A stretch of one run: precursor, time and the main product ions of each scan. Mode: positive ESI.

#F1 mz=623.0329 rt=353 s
Vs, above 50% of base peak: 540.004	623.030 | S, 15-50%: 393.965	475.991	477.985	558.016 | M, 4-15%: 155.049	289.932	291.927	331.945	351.950	413.971	415.968	455.983	457.978	541.005 | W, below 4%: 287.935

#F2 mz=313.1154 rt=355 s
Vs, above 50% of base peak: 209.061	213.056	313.116 | M, 4-15%: 81.042	127.012	133.077	184.959	210.065	311.173

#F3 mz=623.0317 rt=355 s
Vs, above 50% of base peak: 540.004	623.031 | S, 15-50%: 393.965	455.983	475.990	477.986	558.016 | M, 4-15%: 155.049	269.925	331.944	351.950	413.969	415.967	457.978	541.007

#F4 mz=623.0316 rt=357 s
Vs, above 50% of base peak: 540.004	623.033 | S, 15-50%: 393.965	455.984	475.991	477.984	558.014 | M, 4-15%: 289.931	331.944	351.952	413.971	415.967	541.009

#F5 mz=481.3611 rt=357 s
Vs, above 50% of base peak: 481.361 | M, 4-15%: 355.217	420.347	421.341 | W, below 4%: 192.070	356.218	479.314

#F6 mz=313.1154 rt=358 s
Vs, above 50% of base peak: 209.061	313.116 | S, 15-50%: 213.057 | M, 4-15%: 95.058	210.061 | W, below 4%: 66.004	123.057	127.012	214.059

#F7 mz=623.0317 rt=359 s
Vs, above 50% of base peak: 540.004	623.031 | S, 15-50%: 393.964	415.965	455.982	475.990	477.984	558.017 | M, 4-15%: 155.050	289.933	291.925	331.945	351.952	395.960	413.973	478.977	541.007

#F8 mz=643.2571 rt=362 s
Vs, above 50% of base peak: 643.256 | S, 15-50%: 195.045	281.087	299.097	367.130	385.138	539.208 | M, 4-15%: 213.053	282.087	368.132	386.137	453.169	454.171	471.179	472.178	540.206	557.218	640.402 | W, below 4%: 123.055	355.125	379.272	558.230

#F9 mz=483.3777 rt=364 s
Vs, above 50% of base peak: 483.377 | M, 4-15%: 295.109	299.097	480.343	481.323	481.360 | W, below 4%: 228.218	453.361

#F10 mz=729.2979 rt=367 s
Vs, above 50% of base peak: 729.298 | S, 15-50%: 281.092	367.128 | M, 4-15%: 195.050	213.054	313.114	368.136	437.201	453.168	454.171	471.185	539.205	557.215	625.252	643.254	644.250	727.464 | W, below 4%: 540.207	558.215

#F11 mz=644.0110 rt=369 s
Vs, above 50% of base peak: 367.130	385.141	453.171	644.012 | S, 15-50%: 109.078	138.874	195.047	281.088	299.103	313.117	321.080	355.137	454.172	471.182	500.484	539.208	557.215

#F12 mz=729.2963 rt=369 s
Vs, above 50% of base peak: 729.297 | S, 15-50%: 281.087	367.128	385.139	453.173 | M, 4-15%: 185.870	195.046	282.089	299.097	313.113	437.186	471.177	472.183	539.216	540.200	557.216	625.243	727.447 | W, below 4%: 368.129	445.280	643.248

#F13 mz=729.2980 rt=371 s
Vs, above 50% of base peak: 729.298 | S, 15-50%: 367.128	453.168 | M, 4-15%: 195.046	281.091	299.099	313.108	368.134	386.143	471.179	539.206	540.208	557.218	625.247	626.261	643.251	727.472 | W, below 4%: 197.063	216.908	317.213	558.217

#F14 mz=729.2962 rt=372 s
Vs, above 50% of base peak: 729.295 | S, 15-50%: 281.084	367.131 | M, 4-15%: 195.043	282.089	299.094	313.114	385.136	386.137	437.184	453.170	454.178	471.176	539.205	625.238	643.250	727.457 | W, below 4%: 472.186	540.204	557.222

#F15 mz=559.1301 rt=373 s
Vs, above 50% of base peak: 559.130 | S, 15-50%: 281.091	299.099	367.128	557.217 | M, 4-15%: 195.046	286.997	301.199	385.140	453.169	471.180 | W, below 4%: 176.045	213.056	266.986	283.045	299.060	300.099	313.113	355.070	369.133	454.173	557.419

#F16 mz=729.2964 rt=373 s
Vs, above 50% of base peak: 729.296 | S, 15-50%: 367.128	453.168 | M, 4-15%: 195.046	281.086	299.100	368.135	385.141	471.179	539.208	557.220	625.246	643.261 | W, below 4%: 213.055	282.092	454.170	472.189	540.211	558.218	626.250	644.261	727.461

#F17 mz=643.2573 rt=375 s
Vs, above 50% of base peak: 643.258 | S, 15-50%: 281.084	299.102	367.127	385.140	453.166	539.209	557.223 | M, 4-15%: 184.869	193.102	195.045	242.922	282.098	313.115	355.125	368.127	386.140	471.185	558.218	640.419

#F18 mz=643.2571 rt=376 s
Vs, above 50% of base peak: 643.258 | S, 15-50%: 281.086	367.128	385.140	453.167 | M, 4-15%: 195.044	299.101	313.116	355.128	386.142	454.172	471.175	539.209	557.228	558.218	640.409 | W, below 4%: 155.000	213.055	641.367

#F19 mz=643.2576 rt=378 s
Vs, above 50% of base peak: 643.257 | S, 15-50%: 281.087	367.127	385.137	453.167	471.178	539.210 | M, 4-15%: 195.046	213.056	299.102	313.116	355.129	368.129	386.150	454.167	472.187	557.213	640.411 | W, below 4%: 300.102	540.207	558.220	639.410

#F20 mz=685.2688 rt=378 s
Vs, above 50% of base peak: 685.268 | S, 15-50%: 281.090	341.114	367.131	427.147	453.167	539.216	683.440 | M, 4-15%: 137.038	195.045	368.130	386.135	399.165	513.190	514.188	585.429	599.221	622.024	625.248

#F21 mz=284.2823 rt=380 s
Vs, above 50% of base peak: 284.283 | M, 4-15%: 83.057	86.065	102.066	107.060	121.077	240.255

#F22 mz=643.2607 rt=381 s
Vs, above 50% of base peak: 643.260 | S, 15-50%: 281.089	367.129	385.135	539.200	640.409 | M, 4-15%: 184.964	195.041	299.101	300.102	313.116	355.122	368.130	453.167	454.171	471.182	472.182	557.220	641.342

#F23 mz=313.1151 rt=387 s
Vs, above 50% of base peak: 209.061	313.114 | S, 15-50%: 213.057 | M, 4-15%: 210.064

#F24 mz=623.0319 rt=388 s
Vs, above 50% of base peak: 540.004	623.031 | S, 15-50%: 393.963	455.983	475.991	477.985	558.014 | M, 4-15%: 289.932	290.916	291.927	331.944	351.949	353.952	395.961	413.970	415.966	457.983	478.979	541.005

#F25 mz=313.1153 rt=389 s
Vs, above 50% of base peak: 209.060	213.055	313.115 | M, 4-15%: 105.042	184.959	214.061	311.169

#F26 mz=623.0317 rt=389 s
Vs, above 50% of base peak: 540.004	623.032 | S, 15-50%: 393.965	475.990	477.985	558.014 | M, 4-15%: 125.967	155.048	289.932	331.946	351.955	353.948	395.961	413.972	415.966	455.982	457.977	541.012

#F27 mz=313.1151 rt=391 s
Vs, above 50% of base peak: 209.061	313.115 | S, 15-50%: 213.056 | M, 4-15%: 109.078	147.095	198.980	311.173

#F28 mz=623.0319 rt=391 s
Vs, above 50% of base peak: 540.004	623.032 | S, 15-50%: 393.963	455.982	475.991	477.986	558.013 | M, 4-15%: 125.968	289.930	331.944	333.939	351.952	373.953	413.971	415.966	457.977	478.982	541.006

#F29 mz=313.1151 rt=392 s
Vs, above 50% of base peak: 209.060	313.114 | S, 15-50%: 213.057 | M, 4-15%: 269.092	311.179 | W, below 4%: 127.012	184.960	256.252

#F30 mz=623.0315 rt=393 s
Vs, above 50% of base peak: 540.004	623.032 | S, 15-50%: 393.963	415.969	455.982	475.987	477.985	558.016 | M, 4-15%: 289.930	331.943	351.952	395.961	413.970	457.977	541.005 | W, below 4%: 373.951

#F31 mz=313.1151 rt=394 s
Vs, above 50% of base peak: 209.060	313.115 | S, 15-50%: 213.056 | M, 4-15%: 188.992	210.058	311.169 | W, below 4%: 225.031

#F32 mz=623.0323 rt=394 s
Vs, above 50% of base peak: 540.003	623.032 | S, 15-50%: 393.964	455.984	475.988	477.985	558.017 | M, 4-15%: 289.930	331.945	351.952	413.970	415.967	457.983	478.989	541.005

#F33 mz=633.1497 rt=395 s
Vs, above 50% of base peak: 633.150 | W, below 4%: 225.038	313.117	314.114	341.109	355.061	356.066	357.059	358.059	373.096	631.456

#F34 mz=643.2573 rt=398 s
Vs, above 50% of base peak: 643.258 | S, 15-50%: 281.088	367.129	385.139	453.168 | M, 4-15%: 195.045	213.059	282.091	299.098	368.133	471.182	472.186	539.206	557.221	640.424 | W, below 4%: 123.016	313.112	355.134	386.143	454.174	540.220	640.915

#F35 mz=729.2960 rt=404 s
Vs, above 50% of base peak: 729.295 | S, 15-50%: 281.086	367.131	453.177	727.464 | M, 4-15%: 162.027	221.101	313.112	385.138	437.189	454.165	471.180	539.200	540.205	558.222	625.243	629.470	643.239	643.275	685.438	686.442	727.516

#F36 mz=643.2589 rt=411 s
Vs, above 50% of base peak: 643.257 | S, 15-50%: 281.089	299.099	313.115	355.129	367.128	385.141	453.168	471.178	640.410 | M, 4-15%: 123.016	184.871	195.049	206.022	209.060	213.057	335.215	368.131	539.212	557.218	639.399	641.423

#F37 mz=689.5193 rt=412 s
Vs, above 50% of base peak: 689.520 | M, 4-15%: 313.115	686.265 | W, below 4%: 164.903	197.059	351.205	399.157	400.157	437.197	453.187	575.511	686.436	687.275	687.454

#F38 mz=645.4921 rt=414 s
Vs, above 50% of base peak: 645.493 | S, 15-50%: 643.257 | M, 4-15%: 195.047	281.088	299.099	355.122	367.130	385.139	453.165	471.182	539.209	557.219 | W, below 4%: 176.046	184.867	209.059	213.054	282.091	313.117	368.135	386.140	540.207	643.474

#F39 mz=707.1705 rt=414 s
Vs, above 50% of base peak: 707.172 | M, 4-15%: 155.049	705.520 | W, below 4%: 69.003	169.030	184.963	277.128	284.794	285.996	300.054	313.114	346.870	357.061	367.127	495.255	540.252

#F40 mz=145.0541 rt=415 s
Vs, above 50% of base peak: 128.025 | M, 4-15%: 129.025	145.054

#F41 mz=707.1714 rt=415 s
Vs, above 50% of base peak: 707.169 | W, below 4%: 86.068	155.047	184.868	184.962	209.063	223.044	223.077	313.116	357.061	361.019	363.096	373.088	381.177	437.210	449.143	705.511

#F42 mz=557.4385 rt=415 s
Vs, above 50% of base peak: 557.438 | M, 4-15%: 195.043	281.090	299.099	313.116	367.125	453.172 | W, below 4%: 80.921	138.886	176.011	184.868	184.962	272.134	284.798	385.139	471.181	472.177	555.456

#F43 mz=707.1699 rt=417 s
Vs, above 50% of base peak: 707.168 | S, 15-50%: 313.115 | M, 4-15%: 86.067	155.047	341.193	365.112	367.131	438.182	446.792	607.399	705.455	705.508	705.559

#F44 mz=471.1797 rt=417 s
Vs, above 50% of base peak: 281.087	469.381	471.178 | S, 15-50%: 299.101	367.126 | M, 4-15%: 184.869	195.045	213.058	214.066	282.094	313.111	368.132	385.140

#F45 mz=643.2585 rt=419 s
Vs, above 50% of base peak: 643.260 | S, 15-50%: 281.084	355.128	367.126	453.170 | M, 4-15%: 118.062	176.046	184.869	195.047	209.062	213.057	267.110	299.096	313.115	385.134	454.165	471.174	472.182	539.209	540.195	557.220	640.410

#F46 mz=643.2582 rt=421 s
Vs, above 50% of base peak: 643.256 | S, 15-50%: 195.047	281.089	313.115	367.130	453.168	471.181 | M, 4-15%: 184.874	184.960	213.057	299.100	350.160	355.131	368.136	385.137	472.187	539.206	540.223	557.216	640.419	641.404

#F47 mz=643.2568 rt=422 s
Vs, above 50% of base peak: 643.256 | S, 15-50%: 281.087	299.098	367.126	385.140	453.173	471.184	557.225	640.415 | M, 4-15%: 107.942	195.046	213.056	218.055	282.089	313.117	351.217	355.130	368.135	539.205	540.211	641.449	641.490

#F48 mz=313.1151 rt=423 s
Vs, above 50% of base peak: 209.061	313.115 | S, 15-50%: 213.056 | M, 4-15%: 214.057	311.171 | W, below 4%: 80.919	176.006	184.868	184.960

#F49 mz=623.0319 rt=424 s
Vs, above 50% of base peak: 540.004	623.032 | S, 15-50%: 393.961	475.989	477.987	558.015 | M, 4-15%: 269.924	289.929	331.944	351.951	413.970	415.968	455.983	457.977	478.986	541.008

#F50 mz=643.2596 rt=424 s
Vs, above 50% of base peak: 643.261 | S, 15-50%: 195.047	281.087	367.128	385.140	453.171	640.414 | M, 4-15%: 184.872	184.965	255.074	295.107	299.100	313.112	353.795	355.123	386.142	454.183	471.183	539.206	557.224	640.343	641.469

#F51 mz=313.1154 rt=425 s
Vs, above 50% of base peak: 209.062	313.114 | S, 15-50%: 213.056 | M, 4-15%: 127.011	176.047 | W, below 4%: 177.050	211.069	311.175

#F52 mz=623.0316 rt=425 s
Vs, above 50% of base peak: 540.004	623.031 | S, 15-50%: 455.980	477.987	558.015 | M, 4-15%: 289.931	331.944	393.964	413.971	415.965	457.978	475.990	541.009 | W, below 4%: 351.948	395.960

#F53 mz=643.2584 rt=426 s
Vs, above 50% of base peak: 643.258 | S, 15-50%: 281.087	355.128	367.130	385.140	453.178	640.412 | M, 4-15%: 140.045	184.873	195.048	213.058	223.079	235.039	282.092	284.799	299.112	313.116	471.179	539.209	557.224	640.468	641.413

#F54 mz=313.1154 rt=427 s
Vs, above 50% of base peak: 209.060	313.115 | S, 15-50%: 213.056 | M, 4-15%: 167.049	210.067	311.169 | W, below 4%: 259.197

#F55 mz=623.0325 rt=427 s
Vs, above 50% of base peak: 540.005	623.031 | S, 15-50%: 393.963	475.988	477.987	558.016 | M, 4-15%: 145.054	289.930	331.945	351.947	413.971	415.966	455.983	457.975	541.010 | W, below 4%: 353.947	373.958

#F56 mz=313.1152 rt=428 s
Vs, above 50% of base peak: 209.061	313.115 | S, 15-50%: 213.056 | W, below 4%: 101.035	105.041

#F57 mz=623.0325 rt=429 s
Vs, above 50% of base peak: 540.004	623.031 | S, 15-50%: 393.964	477.986	558.015 | M, 4-15%: 145.054	289.932	331.947	351.951	353.943	413.970	415.967	455.981	475.991	541.005 | W, below 4%: 352.933

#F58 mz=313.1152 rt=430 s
Vs, above 50% of base peak: 209.061	313.115 | S, 15-50%: 213.056 | M, 4-15%: 210.066 | W, below 4%: 127.017	311.132

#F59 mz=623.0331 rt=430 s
Vs, above 50% of base peak: 540.004	623.031 | S, 15-50%: 393.968	475.992	477.987	558.016 | M, 4-15%: 204.956	287.934	289.933	331.944	349.960	351.950	353.952	413.970	415.965	455.984	457.980	541.005 | W, below 4%: 269.927	333.939

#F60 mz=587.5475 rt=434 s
Vs, above 50% of base peak: 587.548 | W, below 4%: 313.115	585.305	585.486

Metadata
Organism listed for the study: Several mushrooms species
Mass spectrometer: impact HD
Setting: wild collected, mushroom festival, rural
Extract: methanol
Material: mushroom fruiting body tissue
Data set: Mount Pisgah Mushrooms 2019 Samples
